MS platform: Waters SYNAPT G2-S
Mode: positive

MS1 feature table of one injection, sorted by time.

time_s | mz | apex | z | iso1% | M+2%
6 | 183.012 | 7.9e2 | - | - | -
8 | 191.071 | 4.6e2 | - | - | -
8 | 402.092 | 4.5e2 | - | - | -
10 | 365.101 | 5.5e2 | - | - | -
10 | 215.089 | 4.7e2 | - | - | -
11 | 330.092 | 7.2e2 | - | - | -
11 | 315.082 | 5.6e2 | - | - | -
11 | 373.136 | 4.5e2 | - | - | -
12 | 330.094 | 7.2e2 | - | - | -
12 | 457.155 | 1.2e3 | - | - | -
12 | 232.065 | 8.2e2 | - | - | -
12 | 214.952 | 4.8e2 | - | - | -
14 | 714.287 | 1.5e3 | - | - | -
14 | 134.941 | 5.0e2 | - | - | -
16 | 163.040 | 4.9e2 | - | - | -
18 | 147.011 | 7.3e2 | - | - | -
18 | 212.916 | 6.7e2 | - | - | -
19 | 287.089 | 7.1e2 | - | - | -
19 | 215.089 | 5.0e2 | - | - | -
20 | 502.199 | 4.8e2 | - | - | -
20 | 163.042 | 4.6e2 | - | - | -
21 | 400.141 | 4.7e2 | - | - | -
21 | 232.065 | 7.8e2 | - | - | -
21 | 287.088 | 6.8e2 | - | - | -
21 | 163.040 | 6.1e2 | - | - | -
22 | 215.089 | 4.6e2 | - | - | -
22 | 344.109 | 6.4e2 | - | - | -
22 | 309.041 | 5.4e2 | - | - | -
22 | 316.078 | 5.1e2 | - | - | -
22 | 165.002 | 5.4e2 | - | - | -
22 | 599.225 | 7.4e2 | - | - | -
24 | 214.950 | 4.7e2 | - | - | -
24 | 158.977 | 4.6e2 | - | - | -
26 | 446.129 | 5.0e2 | - | - | -
26 | 670.263 | 4.9e2 | - | - | -
26 | 302.099 | 7.9e2 | - | - | -
26 | 375.094 | 6.2e2 | - | - | -
27 | 387.120 | 5.1e2 | - | - | -
27 | 403.145 | 6.4e2 | - | - | -
27 | 212.916 | 6.4e2 | - | - | -
